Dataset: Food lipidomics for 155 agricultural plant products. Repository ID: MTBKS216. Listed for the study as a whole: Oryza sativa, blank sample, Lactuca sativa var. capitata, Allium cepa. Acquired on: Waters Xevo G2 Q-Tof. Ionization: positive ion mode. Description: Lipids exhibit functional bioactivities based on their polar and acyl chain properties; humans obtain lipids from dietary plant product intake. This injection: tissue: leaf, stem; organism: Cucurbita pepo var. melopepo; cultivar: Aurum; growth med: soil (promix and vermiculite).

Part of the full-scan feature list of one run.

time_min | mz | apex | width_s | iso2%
2.31 | 814.512 | 2.9e2 | 5 | -
2.32 | 731.431 | 8.3e2 | 3 | -
2.32 | 144.986 | 3.4e2 | 4 | -
2.32 | 118.085 | 3.2e2 | 9 | -
2.32 | 1084.529 | 3.1e2 | 5 | -
2.32 | 629.472 | 2.9e2 | 6 | -
2.32 | 726.475 | 1.6e3 | 4 | -
2.32 | 617.414 | 8.9e2 | 14 | -
2.32 | 616.413 | 8.5e2 | 6 | -
2.32 | 872.743 | 4.6e2 | 2 | -
2.32 | 873.494 | 3.8e2 | 2 | -
2.33 | 646.463 | 1.0e3 | 4 | -
2.33 | 144.982 | 4.8e2 | 7 | -
2.34 | 603.418 | 3.2e2 | 4 | -
2.35 | 1083.873 | 8.2e2 | 2 | -
2.35 | 171.150 | 3.4e2 | 9 | -
2.35 | 772.477 | 3.4e2 | 4 | -
2.35 | 619.422 | 1.1e3 | 2 | -
2.35 | 1083.543 | 9.0e2 | 5 | -
2.35 | 585.435 | 8.1e2 | 2 | -
2.35 | 688.486 | 5.6e2 | 6 | -
2.37 | 387.128 | 1.6e3 | 3 | -
2.37 | 580.392 | 1.3e3 | 5 | -
2.37 | 1083.203 | 9.9e2 | 4 | -
2.37 | 147.931 | 8.7e2 | 7 | -
2.37 | 285.218 | 4.7e2 | 3 | -
2.37 | 660.457 | 4.5e2 | 6 | -
2.38 | 811.522 | 6.4e2 | 6 | -
2.38 | 337.255 | 3.2e2 | 6 | -
2.40 | 581.402 | 6.3e2 | 8 | -
2.40 | 624.426 | 3.4e2 | 6 | -
2.41 | 623.405 | 1.1e3 | 4 | -
2.41 | 810.500 | 3.5e2 | 9 | -
2.45 | 1078.549 | 1.3e3 | 10 | -
2.45 | 804.520 | 4.5e2 | 5 | -
2.47 | 547.390 | 3.6e2 | 5 | -
2.49 | 282.280 | 9.4e2 | 13 | -
2.49 | 790.527 | 6.1e2 | 6 | -
2.49 | 285.222 | 3.1e2 | 11 | -
2.51 | 869.258 | 8.3e2 | 4 | -
2.51 | 678.474 | 6.2e2 | 15 | -
2.51 | 696.465 | 6.0e2 | 6 | -
2.51 | 371.101 | 3.1e2 | 6 | -
2.53 | 147.931 | 1.2e3 | 59 | -
2.53 | 678.460 | 7.0e2 | 10 | -
2.53 | 299.197 | 4.2e2 | 10 | -
2.53 | 602.301 | 3.3e2 | 7 | -
2.56 | 840.539 | 1.1e3 | 8 | -
2.56 | 167.108 | 9.4e2 | 7 | -
2.56 | 645.425 | 5.8e2 | 8 | -
2.56 | 679.486 | 3.6e2 | 7 | -
2.56 | 492.360 | 3.6e2 | 8 | -
2.56 | 547.411 | 3.5e2 | 7 | -
2.56 | 660.480 | 3.2e2 | 8 | -
2.56 | 688.513 | 2.8e2 | 15 | -
2.58 | 798.491 | 9.4e2 | 3 | -
2.58 | 828.522 | 6.8e2 | 5 | -
2.58 | 583.313 | 5.3e2 | 7 | -
2.59 | 824.544 | 1.1e3 | 13 | -
2.59 | 339.286 | 9.8e2 | 8 | -
2.59 | 822.544 | 5.0e2 | 6 | -
2.60 | 270.278 | 8.0e2 | 10 | -
2.61 | 567.418 | 1.3e3 | 9 | -
2.61 | 824.570 | 8.9e2 | 3 | -
2.61 | 659.560 | 7.0e2 | 4 | -
2.63 | 820.548 | 1.4e3 | 8 | -
2.63 | 402.337 | 1.2e3 | 6 | -
2.63 | 281.215 | 1.1e3 | 3 | -
2.63 | 688.483 | 5.5e2 | 6 | -
2.64 | 188.956 | 5.6e2 | 14 | -
2.64 | 118.086 | 4.5e2 | 9 | -
2.64 | 207.164 | 2.9e2 | 4 | -
2.66 | 271.274 | 7.5e2 | 22 | -
2.68 | 1073.552 | 1.4e3 | 5 | -
2.68 | 184.074 | 5.1e2 | 10 | -
2.69 | 1072.222 | 1.4e3 | 5 | -
2.69 | 509.363 | 1.3e3 | 7 | -
2.69 | 492.349 | 7.8e2 | 5 | -
2.69 | 193.160 | 5.5e2 | 5 | -
2.69 | 970.593 | 4.7e2 | 10 | -
2.69 | 419.778 | 3.5e2 | 8 | -
2.69 | 173.134 | 3.4e2 | 6 | -
2.69 | 445.377 | 2.9e2 | 8 | -
2.70 | 209.155 | 7.4e2 | 5 | -
2.70 | 712.471 | 4.8e2 | 4 | -
2.70 | 968.591 | 4.2e2 | 6 | -
2.70 | 645.419 | 3.9e2 | 4 | -
2.72 | 328.319 | 7.6e2 | 8 | -
2.73 | 992.560 | 3.4e2 | 5 | -
2.75 | 794.528 | 1.2e3 | 8 | -
2.75 | 170.129 | 9.7e2 | 16 | -
2.75 | 582.397 | 3.4e2 | 8 | -
2.76 | 568.432 | 3.8e2 | 6 | -
2.78 | 792.526 | 6.2e2 | 6 | -
2.78 | 207.158 | 3.9e2 | 5 | -
2.78 | 329.325 | 3.3e2 | 8 | -
2.78 | 361.253 | 3.2e2 | 4 | -
2.79 | 792.512 | 3.9e2 | 10 | -
2.81 | 149.931 | 1.0e3 | 12 | -
2.81 | 432.359 | 6.0e2 | 4 | -
